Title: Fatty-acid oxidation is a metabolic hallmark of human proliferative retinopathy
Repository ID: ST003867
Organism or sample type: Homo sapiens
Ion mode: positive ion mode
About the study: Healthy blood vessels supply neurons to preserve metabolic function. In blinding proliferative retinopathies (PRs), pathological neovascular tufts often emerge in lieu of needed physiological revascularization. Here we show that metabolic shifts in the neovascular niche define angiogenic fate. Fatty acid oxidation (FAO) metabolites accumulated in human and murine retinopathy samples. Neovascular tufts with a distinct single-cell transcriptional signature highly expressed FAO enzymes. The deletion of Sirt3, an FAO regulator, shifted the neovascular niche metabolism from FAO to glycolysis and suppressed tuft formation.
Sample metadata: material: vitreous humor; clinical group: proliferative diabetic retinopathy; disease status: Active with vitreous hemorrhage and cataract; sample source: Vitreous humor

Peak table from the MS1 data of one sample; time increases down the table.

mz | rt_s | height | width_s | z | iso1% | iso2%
327.050 | 395 | 2.2e5 | 3 | - | - | -
114.660 | 396 | 3.2e5 | 3 | - | - | -
215.212 | 396 | 2.3e5 | 4 | - | - | -
98.512 | 396 | 1.8e5 | 2 | - | - | -
158.117 | 396 | 1.8e5 | 6 | - | - | -
357.347 | 397 | 2.7e5 | 4 | - | - | -
344.228 | 397 | 1.7e5 | 3 | - | - | -
249.061 | 397 | 2.5e5 | 3 | - | - | -
397.244 | 397 | 1.3e5 | 3 | - | - | -
217.014 | 398 | 2.5e5 | 4 | - | - | -
195.123 | 398 | 1.7e5 | 43 | - | - | -
128.082 | 398 | 1.5e5 | 3 | - | - | -
147.090 | 398 | 1.4e5 | 5 | - | - | -
84.044 | 398 | 1.2e5 | 14 | - | - | -
782.569 | 398 | 1.2e6 | 4 | 1 | 48 | -
279.159 | 398 | 2.1e5 | 43 | - | - | -
146.980 | 399 | 7.2e5 | 3 | - | - | -
175.054 | 399 | 2.1e5 | 4 | - | - | -
246.108 | 399 | 2.7e5 | 5 | - | - | -
267.112 | 399 | 2.3e5 | 7 | 1 | 11 | -
144.982 | 400 | 1.5e6 | 4 | - | - | -
217.107 | 400 | 6.3e5 | 5 | - | - | -
268.090 | 400 | 4.4e5 | 4 | 1 | 11 | -
786.601 | 400 | 9.4e5 | 4 | 1 | 50 | -
784.586 | 400 | 4.7e5 | 4 | 1 | 52 | -
120.065 | 400 | 2.5e5 | 17 | - | - | -
265.089 | 400 | 1.5e5 | 5 | - | - | -
184.144 | 400 | 1.2e5 | 9 | - | - | -
104.071 | 401 | 2.6e5 | 3 | - | - | -
406.132 | 401 | 2.5e5 | 5 | 1 | 18 | -
107.070 | 401 | 1.6e5 | 42 | - | - | -
788.617 | 401 | 5.9e5 | 4 | 1 | 52 | 14
155.154 | 401 | 3.7e5 | 4 | - | - | -
96.044 | 401 | 2.6e5 | 4 | - | - | -
113.964 | 401 | 2.4e5 | 13 | - | - | -
399.358 | 401 | 1.9e5 | 4 | 1 | 19 | -
103.956 | 401 | 1.4e5 | 7 | - | - | -
421.340 | 402 | 3.4e5 | 4 | 1 | 18 | -
184.073 | 402 | 1.1e5 | 4 | - | - | -
758.570 | 402 | 1.2e6 | 4 | 1 | 44 | -
209.092 | 402 | 1.7e5 | 5 | - | - | -
84.508 | 402 | 1.5e5 | 4 | - | - | -
228.196 | 403 | 2.1e5 | 41 | - | - | -
181.988 | 403 | 1.8e5 | 3 | - | - | -
146.980 | 403 | 1.1e6 | 8 | 1 | 4 | -
217.107 | 403 | 5.9e5 | 5 | - | - | -
349.111 | 403 | 3.6e5 | 6 | 1 | 14 | -
140.996 | 403 | 1.5e5 | 3 | - | - | -
186.981 | 403 | 1.5e5 | 7 | - | - | -
143.959 | 403 | 1.4e5 | 3 | - | - | -
329.316 | 404 | 5.3e5 | 4 | 1 | 22 | -
732.554 | 404 | 2.5e5 | 5 | 1 | 46 | -
117.066 | 405 | 1.5e6 | 4 | 1 | 3 | -
130.050 | 405 | 2.5e5 | 8 | - | - | -
144.138 | 405 | 5.4e5 | 4 | 1 | 8 | -
319.167 | 405 | 1.2e5 | 5 | - | - | -
124.087 | 406 | 1.6e6 | 17 | - | - | -
135.003 | 406 | 5.8e5 | 14 | - | - | -
174.014 | 406 | 5.5e5 | 5 | - | - | -
734.570 | 406 | 5.3e5 | 4 | 1 | 42 | 11
217.107 | 407 | 5.9e5 | 5 | - | - | -
120.081 | 407 | 1.7e6 | 2 | - | - | -
520.333 | 407 | 1.5e6 | 4 | 1 | 23 | 4
128.131 | 407 | 5.4e5 | 2 | - | - | -
158.961 | 407 | 2.2e5 | 3 | - | - | -
303.884 | 407 | 2.0e5 | 2 | - | - | -
139.988 | 407 | 2.0e5 | 3 | - | - | -
175.071 | 407 | 1.3e5 | 4 | - | - | -
171.993 | 407 | 1.3e5 | 3 | - | - | -
275.889 | 407 | 1.2e5 | 7 | - | - | -
173.130 | 408 | 6.4e5 | 2 | - | - | -
218.100 | 408 | 4.7e5 | 2 | - | - | -
246.108 | 408 | 2.7e5 | 7 | - | - | -
284.149 | 408 | 2.3e5 | 5 | 1 | 19 | -
128.107 | 408 | 1.2e5 | 43 | - | - | -
127.125 | 409 | 8.6e5 | 2 | 1 | 17 | -
268.090 | 409 | 9.0e5 | 5 | 1 | 8 | -
393.309 | 409 | 7.2e5 | 4 | 1 | 26 | -
371.327 | 409 | 4.6e5 | 4 | 1 | 22 | -
149.060 | 409 | 3.6e5 | 5 | - | - | -
131.049 | 409 | 2.1e5 | 4 | - | - | -
287.993 | 409 | 1.3e5 | 5 | - | - | -
365.105 | 410 | 3.5e5 | 4 | 1 | 11 | -
263.197 | 410 | 2.9e5 | 5 | 1 | 10 | -
217.094 | 410 | 1.9e5 | 4 | - | - | -
405.161 | 410 | 1.3e5 | 4 | - | - | -
296.043 | 410 | 1.3e5 | 4 | - | - | -
173.130 | 410 | 1.7e6 | 4 | 1 | 7 | 3
127.125 | 410 | 1.5e6 | 3 | 1 | 9 | -
88.076 | 410 | 6.6e5 | 5 | 1 | 5 | -
172.133 | 410 | 2.3e5 | 6 | 1 | 10 | 50
157.110 | 410 | 2.2e5 | 4 | - | - | -
137.087 | 410 | 1.3e5 | 4 | - | - | -
109.092 | 410 | 1.3e5 | 4 | - | - | -
126.118 | 410 | 1.2e5 | 5 | - | - | -
203.053 | 412 | 1.2e5 | 8 | - | - | -
130.966 | 412 | 1.1e5 | 6 | - | - | -
406.132 | 412 | 9.5e5 | 5 | 1 | 14 | -
158.961 | 412 | 2.3e5 | 7 | - | - | -
171.993 | 412 | 1.4e5 | 6 | - | - | -
270.170 | 413 | 1.5e6 | 4 | 1 | 14 | -
226.045 | 414 | 1.3e6 | 4 | 1 | 9 | -
165.055 | 414 | 1.3e6 | 4 | 1 | 8 | -
136.076 | 414 | 9.8e5 | 4 | 1 | 7 | -
114.091 | 414 | 8.9e5 | 42 | 1 | 7 | -
217.107 | 414 | 6.1e5 | 23 | - | - | -
123.044 | 414 | 1.9e5 | 4 | - | - | -
303.988 | 414 | 1.3e5 | 5 | - | - | -
301.285 | 414 | 1.8e6 | 4 | 1 | 15 | 1
362.020 | 414 | 1.5e5 | 5 | - | - | -
122.096 | 415 | 3.0e5 | 5 | 1 | 9 | -
112.039 | 416 | 7.2e5 | 5 | 1 | 5 | -
130.097 | 416 | 1.6e5 | 5 | - | - | -
90.977 | 417 | 3.5e5 | 12 | - | - | -
250.178 | 417 | 3.4e5 | 29 | - | - | -
297.092 | 417 | 1.4e5 | 6 | 1 | 14 | -
174.149 | 417 | 8.3e5 | 5 | 1 | 9 | -
83.060 | 417 | 6.6e5 | 29 | - | - | -
270.155 | 417 | 4.1e5 | 5 | 1 | 13 | -
253.128 | 418 | 1.8e6 | 6 | 1 | 10 | 1
275.110 | 418 | 9.5e5 | 5 | 1 | 10 | -
298.186 | 418 | 4.9e5 | 5 | 1 | 12 | -
147.993 | 418 | 1.4e5 | 7 | - | - | -
207.123 | 418 | 1.2e5 | 5 | - | - | -
144.065 | 419 | 9.7e5 | 5 | 1 | 6 | -
270.978 | 419 | 2.0e5 | 10 | - | - | -
240.232 | 419 | 1.1e5 | 9 | - | - | -
365.277 | 420 | 1.3e6 | 5 | 1 | 19 | -
343.296 | 420 | 6.0e5 | 5 | 1 | 21 | -
130.109 | 420 | 1.4e5 | 37 | - | - | -
182.985 | 420 | 1.5e6 | 12 | - | - | -
144.982 | 420 | 1.4e6 | 28 | - | - | -
184.985 | 420 | 2.1e5 | 3 | - | - | -
564.359 | 421 | 5.5e5 | 5 | 1 | 24 | 4
230.140 | 421 | 1.3e5 | 38 | 1 | 17 | -
132.102 | 422 | 9.6e5 | 2 | - | - | -
188.164 | 422 | 1.7e5 | 4 | - | - | -
182.985 | 422 | 1.4e6 | 17 | - | - | -
86.096 | 423 | 1.5e6 | 2 | - | - | -
202.053 | 423 | 3.7e5 | 4 | 1 | 8 | -
211.119 | 423 | 3.2e5 | 4 | 1 | 9 | -
139.063 | 423 | 2.4e5 | 4 | - | - | -
224.035 | 423 | 2.0e5 | 4 | - | - | -
90.091 | 423 | 8.5e5 | 4 | 1 | 5 | -
73.065 | 423 | 1.4e5 | 8 | - | - | -
344.280 | 424 | 1.3e5 | 3 | - | - | -
116.082 | 424 | 3.7e5 | 5 | - | - | -
312.041 | 424 | 3.7e5 | 5 | 1 | 9 | -
254.009 | 425 | 1.9e5 | 5 | - | - | -
126.066 | 425 | 2.5e5 | 4 | - | - | -
321.996 | 425 | 1.6e5 | 5 | - | - | -
329.142 | 425 | 1.2e5 | 4 | - | - | -
263.197 | 426 | 2.3e5 | 4 | 1 | 11 | -
128.143 | 427 | 3.9e5 | 5 | 1 | 7 | -
282.134 | 427 | 1.2e5 | 4 | - | - | -
273.254 | 427 | 2.8e5 | 4 | 1 | 15 | -
217.118 | 427 | 2.2e5 | 5 | - | - | -
150.128 | 428 | 1.2e6 | 4 | 1 | 9 | -
133.032 | 428 | 6.8e5 | 3 | 1 | 5 | 4
214.141 | 428 | 6.7e5 | 2 | - | - | -
150.058 | 429 | 1.7e6 | 5 | 1 | 5 | 3
194.022 | 429 | 5.0e5 | 5 | - | - | -
104.053 | 429 | 2.5e5 | 5 | - | - | -
228.069 | 429 | 2.3e5 | 45 | - | - | -
329.997 | 429 | 1.1e5 | 4 | - | - | -
214.141 | 430 | 9.6e5 | 3 | 1 | 8 | -
90.977 | 430 | 3.4e5 | 7 | - | - | -
86.060 | 430 | 1.6e5 | 6 | - | - | -
230.125 | 430 | 1.1e5 | 4 | - | - | -
167.093 | 430 | 1.8e6 | 4 | 1 | 7 | -
193.163 | 430 | 1.4e6 | 4 | 1 | 3 | -
102.128 | 431 | 1.0e6 | 37 | 1 | 7 | -
75.100 | 432 | 5.6e5 | 5 | - | - | -
312.041 | 432 | 3.3e5 | 8 | 1 | 10 | -
176.066 | 433 | 1.6e6 | 4 | 1 | 5 | -
136.048 | 433 | 5.2e5 | 7 | - | - | -
152.071 | 433 | 1.7e5 | 5 | - | - | -
254.009 | 433 | 1.2e5 | 5 | - | - | -
608.385 | 434 | 1.7e5 | 5 | 1 | 39 | -
171.149 | 434 | 1.8e6 | 28 | - | - | -
118.065 | 434 | 5.5e5 | 6 | - | - | -
316.248 | 434 | 2.7e5 | 4 | 1 | 20 | -
88.076 | 435 | 2.4e5 | 10 | - | - | -
731.606 | 435 | 2.1e5 | 5 | 1 | 42 | 12
74.098 | 435 | 1.4e5 | 5 | - | - | -
175.071 | 436 | 5.6e5 | 4 | 1 | 6 | -
300.155 | 436 | 3.1e5 | 6 | 1 | 17 | -
304.894 | 436 | 2.5e5 | 26 | - | - | -
729.591 | 436 | 1.5e5 | 5 | 1 | 38 | -
124.112 | 436 | 1.2e5 | 41 | - | - | -
134.117 | 436 | 1.3e6 | 3 | 1 | 5 | -
217.107 | 436 | 6.2e5 | 6 | - | - | -
116.107 | 436 | 1.4e5 | 5 | - | - | -
165.113 | 437 | 1.6e6 | 6 | 1 | 8 | -
90.977 | 437 | 1.1e6 | 3 | - | - | -
297.154 | 437 | 7.4e5 | 2 | 1 | 21 | -
104.107 | 437 | 3.5e5 | 4 | - | - | -
270.978 | 437 | 2.9e5 | 3 | - | - | -
197.053 | 437 | 2.2e5 | 3 | - | - | -
183.074 | 437 | 1.6e5 | 3 | - | - | -
226.069 | 437 | 1.5e5 | 3 | - | - | -
214.141 | 437 | 3.9e5 | 2 | - | - | -
156.100 | 437 | 2.2e5 | 4 | - | - | -
342.212 | 437 | 1.5e5 | 3 | - | - | -
322.137 | 437 | 1.4e5 | 5 | - | - | -
751.572 | 437 | 1.4e5 | 5 | 1 | 42 | -
753.589 | 437 | 1.3e5 | 4 | 1 | 45 | -
314.181 | 438 | 1.4e6 | 3 | 1 | 12 | -
703.575 | 438 | 2.5e5 | 3 | 1 | 46 | -
126.066 | 438 | 1.8e5 | 3 | - | - | -
341.118 | 438 | 1.5e6 | 3 | 1 | 11 | -
793.544 | 438 | 3.3e5 | 4 | 1 | 52 | -
173.078 | 438 | 1.6e5 | 4 | - | - | -
193.163 | 438 | 1.6e5 | 5 | - | - | -
214.141 | 439 | 1.8e6 | 4 | 1 | 8 | -
725.556 | 439 | 5.3e5 | 4 | 1 | 39 | -
261.131 | 439 | 1.2e5 | 4 | - | - | -
430.898 | 440 | 3.4e5 | 2 | - | - | -
250.051 | 440 | 1.5e5 | 7 | - | - | -
362.917 | 441 | 4.5e5 | 5 | - | - | -
236.071 | 441 | 1.2e6 | 5 | 1 | 12 | -
199.991 | 441 | 3.2e5 | 3 | - | - | -
216.923 | 441 | 1.9e5 | 7 | - | - | -
158.737 | 441 | 1.4e5 | 5 | - | - | -
91.980 | 442 | 1.1e6 | 5 | - | - | -
132.003 | 442 | 1.1e6 | 6 | - | - | -
157.084 | 442 | 6.5e5 | 6 | - | - | -
227.340 | 442 | 5.4e5 | 5 | - | - | -
70.540 | 442 | 4.6e5 | 5 | - | - | -
771.353 | 442 | 3.8e5 | 4 | - | - | -
78.094 | 442 | 3.4e5 | 4 | - | - | -
226.565 | 442 | 3.1e5 | 6 | - | - | -
239.089 | 442 | 2.9e5 | 9 | - | - | -
159.192 | 442 | 2.2e5 | 6 | - | - | -
85.648 | 442 | 2.1e5 | 5 | - | - | -
193.131 | 442 | 2.1e5 | 6 | - | - | -
413.266 | 442 | 2.0e5 | 3 | - | - | -
107.727 | 442 | 1.6e5 | 5 | - | - | -
301.141 | 442 | 1.5e5 | 4 | - | - | -
226.561 | 442 | 1.4e5 | 5 | - | - | -
703.365 | 442 | 1.4e5 | 3 | - | - | -
736.857 | 442 | 9.9e5 | 5 | 1 | 7 | -
160.968 | 442 | 7.9e5 | 6 | - | - | -
158.961 | 442 | 7.3e5 | 5 | - | - | -
185.115 | 442 | 7.3e5 | 8 | 1 | 9 | -
737.359 | 442 | 3.0e5 | 5 | - | - | -
158.959 | 442 | 2.5e5 | 6 | - | - | -
129.052 | 442 | 2.5e5 | 7 | - | - | -
158.970 | 442 | 2.2e5 | 5 | - | - | -
90.730 | 442 | 1.8e5 | 5 | - | - | -
93.203 | 442 | 1.7e5 | 4 | - | - | -
668.869 | 443 | 2.5e5 | 4 | - | - | -
158.958 | 443 | 1.9e5 | 4 | - | - | -
70.540 | 443 | 1.3e5 | 5 | - | - | -
245.222 | 443 | 2.3e5 | 3 | - | - | -
349.183 | 443 | 1.2e5 | 3 | - | - | -
86.096 | 444 | 3.0e5 | 5 | - | - | -
319.136 | 444 | 1.5e5 | 3 | - | - | -
158.972 | 444 | 1.3e5 | 5 | - | - | -
305.157 | 444 | 1.9e5 | 10 | - | - | -
235.180 | 444 | 1.9e5 | 7 | - | - | -
358.207 | 445 | 1.7e6 | 3 | 1 | 18 | -
341.180 | 445 | 5.9e5 | 3 | 1 | 11 | -
165.113 | 445 | 1.5e6 | 3 | - | - | -
337.113 | 445 | 7.0e5 | 4 | 1 | 17 | -
310.201 | 445 | 2.0e5 | 5 | - | - | -
188.070 | 446 | 8.3e5 | 4 | 1 | 11 | -
385.207 | 446 | 5.6e5 | 3 | 1 | 18 | -
312.217 | 446 | 3.7e5 | 3 | 1 | 21 | -
210.053 | 446 | 3.3e5 | 4 | - | - | -
288.217 | 446 | 2.3e5 | 3 | - | - | -
304.894 | 446 | 2.3e5 | 7 | - | - | -
289.089 | 446 | 2.9e5 | 3 | - | - | -
284.134 | 446 | 2.0e5 | 3 | - | - | -
173.078 | 446 | 1.6e5 | 7 | - | - | -
217.104 | 446 | 1.3e5 | 13 | - | - | -
267.107 | 446 | 1.1e5 | 3 | - | - | -
160.097 | 446 | 1.1e5 | 6 | - | - | -
473.197 | 447 | 8.7e5 | 3 | 1 | 18 | -
285.100 | 447 | 2.4e5 | 4 | - | - | -
118.065 | 447 | 5.1e5 | 6 | - | - | -
429.233 | 447 | 2.8e5 | 3 | 1 | 18 | -
162.050 | 448 | 1.0e6 | 2 | - | - | -
182.985 | 448 | 7.3e5 | 4 | 1 | 7 | -
445.067 | 448 | 6.6e5 | 4 | 1 | 15 | -
377.079 | 448 | 5.3e5 | 4 | 1 | 12 | -
355.097 | 448 | 3.9e5 | 4 | 1 | 14 | -
513.054 | 448 | 1.6e5 | 5 | 1 | 21 | -
72.081 | 448 | 1.8e6 | 2 | - | - | -
333.115 | 448 | 1.8e6 | 3 | 1 | 13 | -
311.133 | 448 | 6.4e5 | 3 | 1 | 12 | -
356.191 | 448 | 1.3e5 | 3 | - | - | -
306.170 | 448 | 1.2e5 | 3 | - | - | -
126.136 | 449 | 1.4e6 | 2 | - | - | -
557.080 | 449 | 5.4e5 | 4 | 1 | 21 | -
625.068 | 449 | 1.9e5 | 3 | 1 | 26 | -
80.131 | 449 | 1.8e6 | 2 | - | - | -
399.124 | 449 | 1.7e6 | 4 | 1 | 16 | 2
495.241 | 449 | 1.3e6 | 3 | 1 | 22 | -
355.160 | 449 | 8.9e5 | 4 | 1 | 14 | -
517.223 | 449 | 3.1e5 | 3 | 1 | 21 | -
185.165 | 449 | 1.6e5 | 4 | - | - | -
473.259 | 449 | 1.4e5 | 2 | - | - | -
533.119 | 450 | 1.1e6 | 3 | 1 | 14 | -
400.218 | 450 | 3.8e5 | 3 | 1 | 20 | -
434.000 | 450 | 2.4e5 | 5 | - | - | -
601.107 | 450 | 1.8e5 | 3 | - | - | -
569.975 | 450 | 1.6e5 | 4 | - | - | -
560.167 | 450 | 1.3e5 | 2 | - | - | -
366.012 | 450 | 1.3e5 | 5 | - | - | -
443.150 | 450 | 1.4e6 | 4 | 1 | 17 | 4
465.132 | 450 | 1.2e6 | 3 | 1 | 15 | 3
369.098 | 450 | 9.8e5 | 4 | 1 | 13 | -
399.186 | 450 | 4.8e5 | 4 | 1 | 16 | -
444.244 | 450 | 4.0e5 | 4 | 1 | 20 | -
501.987 | 450 | 3.2e5 | 5 | 1 | 15 | -
230.038 | 450 | 2.7e5 | 5 | - | - | -
228.086 | 450 | 2.6e5 | 4 | 1 | 12 | -
250.069 | 450 | 1.6e5 | 4 | - | - | -
573.061 | 450 | 1.2e5 | 4 | - | - | -
377.148 | 451 | 1.5e6 | 4 | 1 | 11 | -
174.124 | 451 | 5.7e5 | 4 | - | - | -
286.201 | 451 | 3.9e5 | 4 | 1 | 15 | -
309.161 | 451 | 3.3e5 | 4 | 1 | 11 | -
301.111 | 451 | 2.6e5 | 3 | - | - | -
448.222 | 451 | 1.4e5 | 4 | - | - | -
513.124 | 451 | 1.3e5 | 4 | - | - | -
169.094 | 451 | 1.2e5 | 5 | - | - | -
505.074 | 451 | 1.1e5 | 4 | - | - | -
238.088 | 452 | 1.9e5 | 5 | - | - | -
456.272 | 452 | 1.7e5 | 3 | - | - | -
79.125 | 452 | 1.5e5 | 5 | - | - | -
581.111 | 452 | 1.5e5 | 4 | - | - | -
123.055 | 452 | 1.1e5 | 3 | - | - | -
385.199 | 452 | 6.5e5 | 4 | 1 | 13 | -
151.084 | 452 | 3.1e5 | 4 | - | - | -
141.066 | 452 | 3.0e5 | 3 | - | - | -
125.130 | 452 | 1.8e5 | 5 | - | - | -
445.136 | 452 | 1.5e5 | 4 | - | - | -
317.211 | 452 | 1.5e5 | 4 | - | - | -
72.082 | 452 | 1.3e5 | 4 | - | - | -
534.312 | 453 | 1.9e6 | 3 | 1 | 24 | 4
141.959 | 453 | 6.2e5 | 14 | - | - | -
539.268 | 453 | 3.4e5 | 3 | 1 | 25 | -
510.038 | 453 | 2.5e5 | 5 | - | - | -
442.050 | 453 | 1.8e5 | 6 | - | - | -
443.212 | 453 | 1.6e5 | 4 | - | - | -
182.985 | 453 | 9.7e5 | 11 | 1 | 5 | -
487.176 | 453 | 5.2e5 | 4 | 1 | 24 | -
509.158 | 453 | 5.1e5 | 3 | 1 | 18 | -
577.146 | 453 | 2.9e5 | 3 | 1 | 21 | -
488.270 | 453 | 2.4e5 | 3 | 1 | 23 | -
340.259 | 453 | 1.7e5 | 6 | 2 | 36 | -
202.180 | 453 | 1.2e5 | 4 | - | - | -
102.128 | 454 | 1.6e6 | 14 | 1 | 5 | -
148.097 | 454 | 8.5e5 | 5 | 1 | 6 | -
192.061 | 454 | 2.6e5 | 4 | - | - | -
130.086 | 454 | 1.5e5 | 7 | - | - | -
328.036 | 454 | 1.4e5 | 4 | - | - | -
159.149 | 454 | 1.3e5 | 4 | - | - | -
232.067 | 455 | 1.6e5 | 5 | - | - | -
239.149 | 455 | 1.6e5 | 13 | - | - | -
171.149 | 455 | 1.7e6 | 20 | - | - | -
132.102 | 455 | 5.4e5 | 25 | 1 | 8 | -
509.221 | 456 | 1.1e6 | 4 | 1 | 23 | 4
118.065 | 456 | 6.4e5 | 16 | - | - | -
226.069 | 456 | 3.6e5 | 3 | - | - | -
176.067 | 456 | 3.1e5 | 4 | - | - | -
553.184 | 456 | 2.5e5 | 4 | 1 | 20 | -
228.196 | 456 | 1.6e5 | 14 | 1 | 17 | -
138.995 | 456 | 1.2e5 | 14 | - | - | -
202.069 | 456 | 4.2e5 | 5 | 1 | 5 | -
250.178 | 456 | 3.7e5 | 8 | 1 | 14 | -
130.159 | 456 | 3.4e5 | 61 | 1 | 10 | -
200.041 | 456 | 2.1e5 | 5 | - | - | -
166.086 | 456 | 1.8e5 | 7 | - | - | -
531.202 | 456 | 1.7e5 | 4 | 1 | 21 | -
144.982 | 457 | 7.9e5 | 16 | 1 | 4 | -
578.338 | 457 | 5.7e5 | 4 | 1 | 23 | 6
156.138 | 457 | 1.3e5 | 5 | - | - | -
309.215 | 457 | 1.2e5 | 3 | - | - | -
217.107 | 457 | 6.3e5 | 23 | - | - | -
156.077 | 457 | 5.6e5 | 7 | 1 | 7 | -
164.930 | 457 | 2.4e5 | 4 | - | - | -
134.081 | 457 | 1.4e5 | 4 | - | - | -
172.094 | 457 | 1.4e5 | 7 | - | - | -
142.948 | 458 | 1.3e5 | 4 | - | - | -
242.042 | 458 | 1.2e5 | 4 | - | - | -
242.925 | 458 | 1.0e6 | 2 | - | - | -
122.924 | 458 | 8.3e5 | 2 | - | - | -
174.938 | 458 | 1.7e5 | 3 | - | - | -
378.900 | 458 | 1.6e5 | 2 | - | - | -
446.888 | 458 | 1.5e5 | 2 | - | - | -
553.247 | 458 | 1.3e5 | 3 | 1 | 25 | -
548.291 | 459 | 8.5e5 | 4 | 1 | 20 | 4
190.912 | 459 | 4.0e5 | 2 | - | - | -
106.086 | 459 | 2.4e5 | 4 | - | - | -
106.951 | 459 | 2.3e5 | 4 | - | - | -
134.117 | 459 | 2.1e5 | 4 | - | - | -
525.194 | 459 | 1.7e5 | 3 | - | - | -
